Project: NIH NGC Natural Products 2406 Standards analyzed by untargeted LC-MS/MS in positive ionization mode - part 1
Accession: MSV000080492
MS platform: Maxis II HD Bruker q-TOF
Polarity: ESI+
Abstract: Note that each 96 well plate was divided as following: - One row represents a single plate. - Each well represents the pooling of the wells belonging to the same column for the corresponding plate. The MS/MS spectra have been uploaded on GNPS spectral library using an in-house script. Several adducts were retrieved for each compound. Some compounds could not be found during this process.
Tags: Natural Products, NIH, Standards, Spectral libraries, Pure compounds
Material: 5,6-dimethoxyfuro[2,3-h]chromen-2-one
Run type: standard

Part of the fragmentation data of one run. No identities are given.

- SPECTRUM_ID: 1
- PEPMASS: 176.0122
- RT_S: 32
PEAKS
- 77.001 16
- 86.008 43
- 86.995 28
- 87.996 9
- 95.011 100
- 96.000 11
- 99.015 6
- 104.018 24
- 104.948 5
- 108.997 6
- 116.008 45
- 118.005 6
- 125.013 9
- 137.003 6
//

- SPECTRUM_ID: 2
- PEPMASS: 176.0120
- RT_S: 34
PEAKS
- 76.999 7
- 86.005 56
- 86.996 10
- 87.908 4
- 90.985 4
- 95.011 100
- 96.010 13
- 97.007 4
- 104.017 28
- 107.004 4
- 116.007 25
- 117.003 7
- 125.011 9
- 146.010 5
//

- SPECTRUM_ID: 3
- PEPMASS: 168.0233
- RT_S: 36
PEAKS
- 79.006 17
- 83.989 27
- 87.021 11
- 93.994 15
- 100.001 100
- 101.000 29
- 101.999 77
- 102.968 20
- 108.018 50
- 109.010 49
- 110.013 17
- 111.003 12
- 137.012 16
- 138.988 20
//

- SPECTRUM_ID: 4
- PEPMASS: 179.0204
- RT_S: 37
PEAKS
- 101.006 100
- 132.155 11
- 132.996 8
- 140.014 32
- 142.006 7
- 142.981 23
- 159.009 32
//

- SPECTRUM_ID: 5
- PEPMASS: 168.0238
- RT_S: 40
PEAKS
- 70.001 10
- 78.014 11
- 87.979 12
- 90.012 12
- 91.986 8
- 100.003 16
- 100.992 9
- 101.007 22
- 102.000 64
- 103.000 14
- 108.018 100
- 109.009 22
- 110.012 12
- 138.020 26
//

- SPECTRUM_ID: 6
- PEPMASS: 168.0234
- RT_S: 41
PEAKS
- 82.980 11
- 92.992 22
- 97.002 12
- 100.003 99
- 101.004 33
- 102.001 32
- 104.972 12
- 108.020 100
- 109.008 30
- 109.113 12
- 110.012 11
- 112.001 14
- 120.984 17
- 138.022 34
//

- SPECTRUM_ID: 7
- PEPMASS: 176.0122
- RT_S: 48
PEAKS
- 77.001 12
- 86.005 34
- 95.011 100
- 96.000 10
- 100.986 6
- 104.016 58
- 107.003 12
- 107.127 5
- 116.008 12
- 118.996 4
- 125.011 7
- 129.009 3
- 146.008 18
- 160.023 3
//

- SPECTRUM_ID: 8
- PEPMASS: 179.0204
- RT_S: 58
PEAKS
- 80.993 11
- 97.009 8
- 99.004 13
- 101.003 100
- 102.012 5
- 104.949 10
- 108.988 12
- 116.006 11
- 140.009 21
- 141.010 9
- 142.972 20
- 159.007 40
//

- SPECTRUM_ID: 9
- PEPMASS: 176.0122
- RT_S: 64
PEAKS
- 77.000 35
- 77.969 6
- 86.005 62
- 86.994 35
- 88.000 6
- 95.010 100
- 96.007 8
- 104.016 35
- 107.005 5
- 116.006 19
- 118.000 5
- 125.012 5
- 129.012 6
- 137.001 5
//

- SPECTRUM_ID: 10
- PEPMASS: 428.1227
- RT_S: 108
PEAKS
- 98.976 8
- 105.047 5
- 131.005 8
- 151.039 100
- 152.039 17
- 179.028 10
- 209.020 5
- 213.106 7
- 249.011 5
- 284.080 5
- 285.030 8
- 309.048 6
- 311.047 16
- 348.697 9
//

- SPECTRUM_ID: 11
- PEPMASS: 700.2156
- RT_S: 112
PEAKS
- 151.040 100
- 152.043 9
- 197.035 4
- 267.020 3
- 283.071 8
- 285.030 8
- 292.071 13
- 311.045 7
- 329.058 10
- 347.067 4
- 428.117 5
- 433.104 32
- 434.105 5
- 583.132 8
//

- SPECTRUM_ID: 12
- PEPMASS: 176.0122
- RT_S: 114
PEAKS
- 76.985 3
- 76.998 3
- 77.991 6
- 85.968 4
- 86.004 30
- 95.010 100
- 95.996 4
- 104.016 13
- 108.011 9
- 116.005 12
- 125.008 4
//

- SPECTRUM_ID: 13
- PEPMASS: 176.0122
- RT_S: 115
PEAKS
- 77.000 24
- 77.990 20
- 79.021 7
- 86.004 44
- 86.994 5
- 95.009 100
- 96.001 7
- 99.995 6
- 104.016 40
- 109.987 11
- 115.986 5
- 116.007 27
- 137.009 7
- 146.011 14
//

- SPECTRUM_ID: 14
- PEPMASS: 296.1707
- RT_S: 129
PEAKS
- 107.050 90
- 130.080 25
- 131.083 22
- 132.081 60
- 133.089 100
- 134.098 27
- 143.078 20
- 144.078 26
- 158.076 28
- 158.097 31
- 161.083 58
- 174.090 33
- 202.125 23
- 281.140 63
//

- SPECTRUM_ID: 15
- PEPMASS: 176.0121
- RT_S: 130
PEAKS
- 86.005 40
- 86.998 15
- 94.988 7
- 95.009 100
- 96.001 9
- 97.007 14
- 104.016 17
- 107.000 10
- 109.992 10
- 110.010 6
- 110.985 8
- 116.005 49
- 125.010 21
- 129.000 8
//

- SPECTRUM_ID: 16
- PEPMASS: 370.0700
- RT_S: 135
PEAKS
- 79.007 10
- 81.036 16
- 137.025 100
- 160.982 8
- 194.029 12
- 199.077 34
- 242.031 14
- 255.063 15
- 259.174 9
- 271.972 20
- 301.039 9
- 321.060 8
- 329.044 18
- 338.193 10
//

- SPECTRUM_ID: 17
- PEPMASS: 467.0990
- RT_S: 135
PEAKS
- 137.023 100
- 138.027 9
- 174.007 14
- 199.075 38
- 211.027 18
- 227.070 15
- 237.012 10
- 255.068 14
- 303.060 15
- 311.010 9
- 329.037 18
- 347.045 22
- 419.085 9
- 428.085 11
//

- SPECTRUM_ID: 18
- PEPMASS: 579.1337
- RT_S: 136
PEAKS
- 137.023 100
- 198.069 14
- 211.026 12
- 229.095 12
- 244.031 13
- 255.030 19
- 255.064 17
- 257.032 18
- 273.077 12
- 303.059 36
- 307.120 14
- 360.056 12
- 375.063 21
- 443.089 49
//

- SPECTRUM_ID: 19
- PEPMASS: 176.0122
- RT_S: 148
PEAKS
- 76.999 16
- 86.003 32
- 86.990 4
- 94.981 3
- 95.009 100
- 96.007 7
- 104.015 27
- 107.004 5
- 113.017 3
- 116.005 6
- 117.002 4
- 125.010 15
- 129.010 9
//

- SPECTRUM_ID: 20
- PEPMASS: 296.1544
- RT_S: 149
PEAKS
- 72.081 10
- 102.049 13
- 131.048 100
- 132.056 10
- 136.025 9
- 173.057 10
- 189.023 14
- 189.055 95
- 190.063 9
- 207.033 14
- 218.973 16
- 243.100 10
- 261.105 20
- 279.088 16
//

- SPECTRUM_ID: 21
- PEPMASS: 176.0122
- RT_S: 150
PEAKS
- 74.016 5
- 76.985 9
- 77.989 10
- 85.967 5
- 86.003 39
- 95.010 100
- 95.985 4
- 96.003 5
- 98.000 7
- 99.007 5
- 104.013 38
- 116.007 28
- 125.011 14
- 161.049 4
//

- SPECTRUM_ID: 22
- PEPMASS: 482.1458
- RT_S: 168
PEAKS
- 119.051 31
- 147.044 100
- 148.049 12
- 162.968 10
- 205.197 19
- 219.034 23
- 222.224 14
- 261.047 11
- 323.068 12
- 328.089 23
- 337.090 40
- 347.054 15
- 365.068 19
- 383.082 29
//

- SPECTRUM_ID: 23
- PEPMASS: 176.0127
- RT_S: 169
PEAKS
- 77.000 10
- 86.004 52
- 86.056 5
- 86.994 18
- 87.996 5
- 88.924 5
- 94.983 6
- 95.010 100
- 95.998 12
- 104.014 33
- 106.999 11
- 108.996 5
- 116.006 63
- 146.005 18
//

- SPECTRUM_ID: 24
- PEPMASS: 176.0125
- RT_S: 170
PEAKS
- 77.001 8
- 86.005 64
- 86.995 22
- 94.992 14
- 95.010 100
- 95.999 8
- 104.014 33
- 107.005 13
- 116.006 29
- 129.004 5
- 136.964 4
- 137.001 4
- 146.012 15
- 170.999 4
//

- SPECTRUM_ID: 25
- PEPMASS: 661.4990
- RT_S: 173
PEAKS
- 81.071 25
- 109.102 46
- 111.081 28
- 133.103 39
- 149.134 50
- 155.107 66
- 159.118 26
- 173.119 60
- 177.128 28
- 195.139 100
- 213.147 65
- 277.218 62
- 295.225 72
- 313.239 24
//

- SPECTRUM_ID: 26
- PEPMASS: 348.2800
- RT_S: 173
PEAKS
- 71.085 11
- 81.073 22
- 83.085 11
- 91.056 21
- 93.071 17
- 107.084 14
- 109.097 34
- 131.085 19
- 149.131 27
- 155.108 100
- 173.118 21
- 193.022 12
- 271.058 11
- 277.215 20
//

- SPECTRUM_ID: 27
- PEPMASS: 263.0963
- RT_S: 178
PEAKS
- 77.040 6
- 79.057 16
- 93.030 5
- 95.047 15
- 96.053 10
- 104.953 5
- 105.037 100
- 106.037 7
- 111.046 8
- 123.047 22
- 141.059 5
- 217.016 13
//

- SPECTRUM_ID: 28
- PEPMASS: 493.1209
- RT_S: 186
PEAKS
- 107.052 13
- 119.051 18
- 203.036 19
- 217.010 26
- 218.016 11
- 225.097 16
- 227.069 41
- 231.029 43
- 232.036 59
- 246.869 15
- 247.061 100
- 265.080 11
- 285.088 12
- 316.143 17
//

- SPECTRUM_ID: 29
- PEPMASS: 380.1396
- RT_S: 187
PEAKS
- 81.034 4
- 95.049 5
- 105.034 100
- 106.038 11
- 121.030 19
- 140.042 4
//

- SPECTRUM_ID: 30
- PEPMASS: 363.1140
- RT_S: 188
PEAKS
- 101.066 14
- 103.055 9
- 105.040 51
- 106.040 7
- 115.055 7
- 131.049 42
- 132.049 10
- 151.076 11
- 169.073 11
- 175.112 9
- 187.039 100
- 187.070 7
- 188.043 17
- 215.072 7
//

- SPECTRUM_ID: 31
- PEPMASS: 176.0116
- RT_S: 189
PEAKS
- 77.000 7
- 77.988 7
- 85.888 6
- 86.003 17
- 86.993 15
- 95.010 100
- 96.003 11
- 104.014 40
- 107.001 8
- 107.992 5
- 116.006 26
- 117.007 5
- 125.012 9
- 146.008 11
//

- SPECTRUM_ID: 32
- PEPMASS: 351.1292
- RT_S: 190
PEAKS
- 79.021 7
- 83.017 13
- 111.008 38
- 119.049 9
- 121.065 28
- 147.044 100
- 148.047 5
- 189.057 27
- 231.068 70
- 245.042 5
- 249.076 62
- 250.081 6
- 257.122 4
- 351.127 21
//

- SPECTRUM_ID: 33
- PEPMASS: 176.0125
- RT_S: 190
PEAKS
- 77.989 6
- 86.003 40
- 86.992 15
- 87.996 7
- 95.010 100
- 96.000 9
- 104.014 47
- 107.006 13
- 109.990 7
- 116.005 24
- 116.998 6
- 123.010 7
- 125.011 17
- 146.009 11
//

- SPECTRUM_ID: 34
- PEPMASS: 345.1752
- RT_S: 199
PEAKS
- 95.050 7
- 135.044 67
- 137.059 10
- 142.078 42
- 157.102 22
- 173.059 8
- 177.054 25
- 201.055 6
- 201.093 20
- 229.087 100
- 230.090 15
- 243.101 7
- 253.086 7
- 271.096 44
//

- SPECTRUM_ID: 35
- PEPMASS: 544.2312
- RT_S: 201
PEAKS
- 165.055 75
- 171.080 22
- 175.079 21
- 217.123 30
- 227.107 27
- 245.121 100
- 273.089 22
- 282.004 58
- 282.103 70
- 291.105 69
- 293.105 26
- 300.017 23
- 319.087 29
- 413.163 21
//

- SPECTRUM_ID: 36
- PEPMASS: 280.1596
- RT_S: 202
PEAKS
- 116.062 13
- 135.079 11
- 137.061 11
- 141.070 15
- 165.056 38
- 171.088 11
- 173.063 12
- 175.076 12
- 187.075 12
- 203.072 27
- 203.111 15
- 212.086 15
- 213.087 15
- 245.118 100
//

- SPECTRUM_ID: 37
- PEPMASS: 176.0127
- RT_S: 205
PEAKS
- 77.987 16
- 86.004 48
- 86.993 17
- 88.987 7
- 89.045 9
- 95.008 100
- 96.006 8
- 97.007 13
- 104.016 48
- 107.001 14
- 107.108 7
- 116.007 61
- 125.011 14
- 146.010 20
//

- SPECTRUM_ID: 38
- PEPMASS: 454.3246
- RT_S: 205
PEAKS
- 95.049 7
- 105.043 10
- 107.050 100
- 129.072 9
- 145.066 24
- 161.134 18
- 167.084 8
- 170.074 6
- 185.099 7
- 238.134 6
- 257.159 12
- 295.227 16
- 306.119 7
- 383.260 10
//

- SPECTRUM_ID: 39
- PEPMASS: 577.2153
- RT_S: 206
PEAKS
- 105.034 100
- 129.070 15
- 142.078 17
- 143.087 20
- 152.063 11
- 157.101 19
- 167.086 43
- 185.097 46
- 195.079 50
- 213.091 60
- 231.103 12
- 255.104 22
- 273.116 10
- 335.127 11
//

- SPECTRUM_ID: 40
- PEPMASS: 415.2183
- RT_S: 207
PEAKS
- 107.088 9
- 119.086 48
- 135.080 9
- 174.032 27
- 192.042 14
- 220.041 21
- 231.029 10
- 232.037 25
- 235.061 71
- 247.059 12
- 263.056 69
- 281.068 19
- 337.129 100
- 338.131 12
//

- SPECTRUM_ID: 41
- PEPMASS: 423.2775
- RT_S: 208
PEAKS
- 72.041 13
- 79.022 10
- 98.977 9
- 107.952 17
- 144.096 13
- 149.135 10
- 157.101 11
- 159.081 9
- 187.037 25
- 227.079 15
- 305.128 18
- 317.212 16
- 371.217 11
- 423.276 100
//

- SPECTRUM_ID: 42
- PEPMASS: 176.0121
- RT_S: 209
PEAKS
- 86.006 45
- 86.994 22
- 87.999 3
- 95.010 100
- 96.007 16
- 104.013 41
- 106.999 7
- 116.007 16
- 116.974 7
- 118.943 4
- 125.013 5
- 134.016 4
- 146.005 7
//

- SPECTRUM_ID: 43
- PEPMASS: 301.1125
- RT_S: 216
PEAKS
- 96.976 12
- 123.116 14
- 133.021 14
- 145.035 16
- 149.140 11
- 150.135 13
- 160.014 11
- 161.022 13
- 162.030 27
- 163.139 12
- 218.023 100
- 222.184 10
- 233.045 67
- 260.059 12
//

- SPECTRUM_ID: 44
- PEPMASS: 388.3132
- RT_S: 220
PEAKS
- 81.071 30
- 93.069 25
- 95.085 28
- 105.067 23
- 107.087 43
- 117.068 38
- 121.101 27
- 145.106 20
- 149.130 23
- 159.117 21
- 177.162 22
- 243.210 29
- 261.224 100
- 353.266 26
//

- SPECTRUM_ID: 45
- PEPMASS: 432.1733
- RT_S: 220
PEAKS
- 79.020 6
- 79.054 9
- 142.072 8
- 159.043 8
- 170.100 8
- 171.037 7
- 171.084 9
- 181.065 9
- 196.133 11
- 199.038 16
- 200.043 8
- 215.030 6
- 227.071 100
- 336.189 6
//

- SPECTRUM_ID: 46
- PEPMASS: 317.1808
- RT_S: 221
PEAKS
- 83.049 100
- 84.962 13
- 92.055 4
- 95.048 24
- 95.091 5
- 133.099 7
- 151.112 28
- 161.099 5
- 165.114 4
- 173.101 4
- 193.123 43
- 194.130 14
- 201.090 36
- 317.179 8
//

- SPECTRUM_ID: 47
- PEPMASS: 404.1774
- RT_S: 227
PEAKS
- 85.033 8
- 86.097 9
- 109.099 6
- 117.068 6
- 163.043 6
- 183.088 7
- 187.086 8
- 199.042 12
- 199.075 12
- 200.049 7
- 203.033 6
- 206.095 6
- 227.071 100
- 228.070 20
//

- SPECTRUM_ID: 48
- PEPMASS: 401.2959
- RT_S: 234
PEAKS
- 95.085 30
- 97.027 48
- 123.122 13
- 127.026 14
- 133.062 26
- 137.135 19
- 143.000 11
- 146.037 11
- 164.020 13
- 197.098 11
- 230.057 12
- 239.239 100
- 257.079 11
- 299.120 12
//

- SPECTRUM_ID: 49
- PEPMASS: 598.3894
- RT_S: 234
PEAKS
- 81.036 17
- 93.070 13
- 95.086 21
- 107.087 11
- 109.029 12
- 121.098 10
- 127.040 55
- 189.055 12
- 201.019 11
- 277.223 10
- 287.096 28
- 305.107 10
- 401.258 15
- 401.292 100
//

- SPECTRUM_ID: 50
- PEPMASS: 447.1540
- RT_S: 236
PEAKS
- 79.021 17
- 83.049 69
- 84.054 6
- 105.071 4
- 147.047 5
- 167.107 100
- 168.117 9
- 173.022 8
- 201.017 11
- 202.023 3
- 203.035 18
- 269.082 19
- 275.198 4
- 369.135 35
//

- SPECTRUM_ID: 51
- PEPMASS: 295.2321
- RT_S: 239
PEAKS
- 79.053 38
- 81.033 95
- 81.067 34
- 95.049 24
- 95.085 23
- 104.111 14
- 105.070 21
- 119.087 21
- 133.101 48
- 148.121 14
- 151.111 100
- 231.210 16
- 249.225 49
- 277.215 82
//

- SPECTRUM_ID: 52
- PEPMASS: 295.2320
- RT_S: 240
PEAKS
- 79.054 26
- 81.034 43
- 81.070 31
- 83.050 25
- 91.054 27
- 95.050 33
- 95.086 18
- 97.065 27
- 133.100 32
- 147.118 26
- 151.114 69
- 175.143 24
- 231.210 27
- 277.216 100
//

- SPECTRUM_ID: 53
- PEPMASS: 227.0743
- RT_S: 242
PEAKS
- 115.053 11
- 128.062 31
- 141.069 9
- 143.088 10
- 153.072 10
- 155.060 16
- 158.037 6
- 171.043 15
- 171.081 7
- 184.052 24
- 199.039 29
- 199.077 19
- 212.048 8
- 227.072 100
//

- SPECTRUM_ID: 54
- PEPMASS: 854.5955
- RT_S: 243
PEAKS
- 71.087 7
- 89.061 14
- 121.065 8
- 133.086 30
- 175.095 7
- 177.115 17
- 227.071 20
- 247.207 32
- 248.210 7
- 291.231 27
- 438.162 7
- 837.555 19
- 838.557 8
- 854.585 100
//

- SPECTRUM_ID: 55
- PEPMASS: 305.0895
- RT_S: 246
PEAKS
- 79.021 9
- 128.063 19
- 129.066 4
- 143.086 11
- 152.063 3
- 171.081 17
- 184.051 5
- 227.023 3
- 227.071 100
- 228.074 14
//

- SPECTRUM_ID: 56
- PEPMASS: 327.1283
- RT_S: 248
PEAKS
- 115.054 5
- 128.062 24
- 129.067 6
- 143.082 12
- 158.039 3
- 159.044 4
- 171.043 4
- 171.081 14
- 175.039 3
- 184.053 12
- 199.042 7
- 199.074 11
- 227.071 100
- 228.075 23
//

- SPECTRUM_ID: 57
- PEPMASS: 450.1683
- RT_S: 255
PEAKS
- 143.084 6
- 155.090 6
- 156.055 6
- 171.080 21
- 181.067 6
- 184.059 14
- 199.040 15
- 199.068 14
- 200.047 8
- 200.080 8
- 227.069 100
- 228.072 44
- 249.050 14
- 250.056 10
//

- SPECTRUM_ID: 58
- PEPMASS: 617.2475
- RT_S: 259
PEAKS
- 143.085 11
- 153.071 5
- 159.041 4
- 199.039 13
- 199.074 9
- 201.057 6
- 217.052 6
- 227.070 100
- 228.072 12
- 259.095 13
- 485.151 12
- 486.165 5
- 517.195 8
- 518.195 5
//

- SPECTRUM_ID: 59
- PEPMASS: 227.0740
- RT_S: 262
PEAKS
- 78.046 12
- 115.034 10
- 128.060 81
- 129.066 15
- 131.051 31
- 143.087 14
- 147.950 9
- 154.061 9
- 155.059 8
- 171.046 37
- 184.049 28
- 199.072 25
- 200.042 9
- 227.071 100
//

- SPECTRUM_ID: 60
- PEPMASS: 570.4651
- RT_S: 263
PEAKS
- 89.060 51
- 133.085 35
- 134.092 11
- 161.058 5
- 165.163 5
- 177.112 31
- 183.212 6
- 221.145 5
- 249.160 6
- 267.171 5
- 327.202 5
- 371.227 100
- 372.228 7
- 555.458 8
//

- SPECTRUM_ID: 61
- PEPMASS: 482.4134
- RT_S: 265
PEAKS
- 71.085 5
- 89.059 54
- 93.067 6
- 133.086 67
- 162.074 7
- 177.112 52
- 195.122 16
- 239.153 10
- 240.158 8
- 283.136 7
- 283.173 100
- 284.175 10
- 333.196 8
- 465.372 12
//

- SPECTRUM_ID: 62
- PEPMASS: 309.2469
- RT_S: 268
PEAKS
- 82.072 12
- 103.060 15
- 109.099 13
- 119.049 44
- 131.049 16
- 135.120 16
- 147.046 100
- 148.049 12
- 161.137 11
- 163.114 13
- 217.182 13
- 225.093 13
- 231.209 23
- 277.219 18
//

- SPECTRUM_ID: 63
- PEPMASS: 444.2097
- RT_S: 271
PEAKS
- 143.087 6
- 171.080 5
- 199.041 14
- 199.073 7
- 212.048 4
- 227.071 100
- 228.074 13
//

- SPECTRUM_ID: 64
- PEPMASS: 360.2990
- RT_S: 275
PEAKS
- 79.022 100
- 79.057 6
- 83.089 5
- 95.086 7
- 97.064 5
- 97.101 7
- 111.082 5
- 135.121 5
- 170.156 6
- 240.275 8
- 247.246 17
- 265.242 7
- 266.256 10
- 282.280 49
//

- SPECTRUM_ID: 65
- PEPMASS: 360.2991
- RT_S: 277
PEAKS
- 79.022 100
- 79.054 7
- 80.024 6
- 97.062 7
- 97.101 19
- 100.075 14
- 114.093 15
- 121.102 6
- 125.100 6
- 135.116 6
- 156.135 6
- 282.280 70
- 283.285 9
- 315.146 6
//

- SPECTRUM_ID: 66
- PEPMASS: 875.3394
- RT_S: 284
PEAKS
- 227.071 69
- 228.075 9
- 249.053 39
- 250.052 4
- 267.066 8
- 449.158 100
- 450.161 18
//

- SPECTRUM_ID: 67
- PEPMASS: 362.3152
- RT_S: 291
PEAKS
- 79.021 17
- 102.093 4
- 116.107 3
- 284.296 100
- 285.300 14
//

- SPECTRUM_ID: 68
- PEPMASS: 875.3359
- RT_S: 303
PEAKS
- 199.079 4
- 205.084 3
- 227.070 98
- 228.076 14
- 249.054 54
- 250.060 11
- 267.063 7
- 268.072 3
- 449.093 4
- 449.158 100
- 450.162 24
//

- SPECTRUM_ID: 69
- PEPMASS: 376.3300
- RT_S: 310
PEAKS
- 79.021 100
- 80.025 8
- 81.017 7
- 154.972 4
- 191.002 5
- 208.212 5
- 265.144 3
- 298.309 98
- 299.311 12
//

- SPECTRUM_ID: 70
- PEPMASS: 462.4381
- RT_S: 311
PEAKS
- 107.049 22
- 338.375 5
- 356.387 100
- 357.394 16
//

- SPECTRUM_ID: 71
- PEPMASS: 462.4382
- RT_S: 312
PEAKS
- 107.048 32
- 356.388 100
- 357.391 21
//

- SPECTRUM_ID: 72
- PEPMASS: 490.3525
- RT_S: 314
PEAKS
- 173.035 4
- 227.070 17
- 229.097 4
- 249.068 65
- 250.075 8
- 305.132 45
- 306.141 9
- 361.195 100
- 362.194 14
- 417.254 42
- 418.259 19
- 449.159 5
- 473.322 50
- 474.327 13
//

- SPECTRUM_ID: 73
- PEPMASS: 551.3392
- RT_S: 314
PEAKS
- 147.116 10
- 249.069 65
- 250.069 9
- 250.095 6
- 305.130 75
- 306.140 10
- 361.193 100
- 362.195 14
- 417.255 77
- 418.263 12
- 473.319 82
- 474.328 9
- 540.716 6
- 551.347 7
//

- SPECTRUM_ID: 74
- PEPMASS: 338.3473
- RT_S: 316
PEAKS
- 83.084 51
- 95.090 32
- 96.084 31
- 100.075 32
- 107.087 66
- 114.089 35
- 121.100 33
- 123.116 39
- 135.120 49
- 149.135 33
- 163.151 41
- 247.240 31
- 251.238 59
- 303.303 100
//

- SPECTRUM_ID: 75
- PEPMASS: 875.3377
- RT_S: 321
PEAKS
- 227.070 84
- 228.071 7
- 249.053 46
- 250.055 6
- 267.065 9
- 349.107 4
- 419.271 3
- 449.157 100
- 450.159 27
- 451.153 4
//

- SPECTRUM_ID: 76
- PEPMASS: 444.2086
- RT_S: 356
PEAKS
- 143.085 5
- 159.044 4
- 184.052 4
- 199.037 14
- 199.076 5
- 227.070 100
- 228.072 12
//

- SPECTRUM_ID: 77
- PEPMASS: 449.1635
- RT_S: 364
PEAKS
- 83.049 9
- 131.043 3
- 143.084 5
- 154.968 3
- 157.090 4
- 159.033 4
- 171.077 4
- 187.044 4
- 199.036 15
- 199.076 12
- 205.074 3
- 227.066 100
- 249.046 25
//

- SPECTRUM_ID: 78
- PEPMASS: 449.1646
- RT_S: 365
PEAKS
- 91.030 3
- 128.059 3
- 143.083 9
- 156.987 3
- 160.048 6
- 171.078 7
- 185.057 8
- 186.033 3
- 199.031 16
- 199.068 6
- 227.068 100
- 228.078 9
- 249.051 34
- 267.058 4
//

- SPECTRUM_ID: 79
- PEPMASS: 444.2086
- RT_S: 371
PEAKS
- 128.063 5
- 143.086 4
- 159.047 3
- 199.037 7
- 199.080 14
- 227.072 100
- 228.074 13
//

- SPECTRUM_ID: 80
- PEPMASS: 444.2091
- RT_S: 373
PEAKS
- 143.085 7
- 171.047 3
- 171.083 3
- 199.041 17
- 199.074 4
- 227.072 100
- 228.076 13
//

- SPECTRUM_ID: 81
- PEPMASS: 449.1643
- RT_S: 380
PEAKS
- 80.956 4
- 84.052 4
- 137.821 6
- 155.063 5
- 159.012 5
- 171.080 6
- 199.039 15
- 199.079 11
- 211.998 3
- 227.072 100
- 228.077 8
- 249.055 37
- 344.030 3
- 449.162 3
//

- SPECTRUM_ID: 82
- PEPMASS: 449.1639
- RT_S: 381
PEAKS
- 143.080 9
- 159.047 4
- 171.084 4
- 199.043 15
- 199.076 11
- 200.049 5
- 227.072 100
- 228.072 7
- 249.051 16
- 250.035 5
- 267.010 6
- 267.065 7
- 349.122 4
//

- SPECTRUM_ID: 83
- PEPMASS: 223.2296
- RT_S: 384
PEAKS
- 70.073 20
- 79.023 21
- 95.087 33
- 96.941 13
- 104.947 14
- 105.044 17
- 106.074 17
- 108.088 24
- 123.119 27
- 149.136 50
- 150.138 100
- 156.947 16
- 166.959 15
- 205.195 15
//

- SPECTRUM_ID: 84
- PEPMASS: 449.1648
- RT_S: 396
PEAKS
- 83.047 10
- 129.072 12
- 143.083 13
- 156.064 12
- 159.046 7
- 197.058 7
- 199.039 13
- 199.074 22
- 205.044 6
- 227.069 100
- 228.072 21
- 249.048 36
- 321.018 9
- 335.031 7
//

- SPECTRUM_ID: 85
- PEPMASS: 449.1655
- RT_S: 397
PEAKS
- 83.050 23
- 143.086 10
- 159.042 18
- 171.045 6
- 191.180 7
- 199.034 19
- 199.084 12
- 200.040 7
- 207.996 7
- 227.068 100
- 228.070 25
- 228.997 6
- 249.050 40
- 267.058 16
//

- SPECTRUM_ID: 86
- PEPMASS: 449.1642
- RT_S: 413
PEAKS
- 116.910 5
- 128.057 14
- 143.064 6
- 143.082 12
- 171.080 11
- 173.963 5
- 187.031 5
- 199.035 21
- 199.077 18
- 213.041 6
- 227.065 100
- 228.069 16
- 249.054 25
- 259.902 5
//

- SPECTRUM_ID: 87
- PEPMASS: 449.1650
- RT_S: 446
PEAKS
- 83.048 7
- 133.062 6
- 143.085 7
- 159.043 14
- 169.065 6
- 171.044 8
- 171.080 5
- 187.039 5
- 199.037 41
- 199.073 22
- 227.039 6
- 227.069 100
- 228.075 11
- 249.050 27
//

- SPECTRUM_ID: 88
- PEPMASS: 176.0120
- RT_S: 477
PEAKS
- 72.991 3
- 77.000 16
- 86.004 42
- 86.994 8
- 95.009 100
- 96.001 6
- 104.014 28
- 107.000 10
- 107.994 3
- 116.006 25
- 116.999 4
- 125.011 8
- 137.001 3
- 146.007 12
//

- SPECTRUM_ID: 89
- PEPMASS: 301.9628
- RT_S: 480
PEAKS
- 72.939 12
- 87.909 12
- 90.951 22
- 118.928 31
- 134.958 29
- 136.935 30
- 138.950 13
- 150.942 11
- 152.967 25
- 161.940 11
- 179.955 17
- 183.020 12
- 223.945 100
- 241.945 9
//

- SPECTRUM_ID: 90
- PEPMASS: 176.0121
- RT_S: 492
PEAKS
- 77.000 11
- 77.990 11
- 86.005 62
- 95.009 100
- 96.001 28
- 98.984 6
- 99.007 5
- 104.015 56
- 107.001 18
- 107.996 8
- 110.984 5
- 116.005 50
- 117.996 6
- 125.012 17
//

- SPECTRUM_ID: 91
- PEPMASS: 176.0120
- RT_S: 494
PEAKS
- 76.998 16
- 77.987 8
- 78.992 4
- 86.004 37
- 86.929 5
- 86.993 17
- 95.009 100
- 95.997 8
- 97.002 6
- 104.014 57
- 107.004 6
- 116.005 22
- 118.949 4
- 146.006 10
//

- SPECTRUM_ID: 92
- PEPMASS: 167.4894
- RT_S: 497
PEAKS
- 79.006 11
- 100.000 100
- 100.071 14
- 100.111 9
- 101.998 25
- 108.018 30
- 109.009 31
- 129.013 12
- 130.866 11
- 138.017 10
- 138.990 21
//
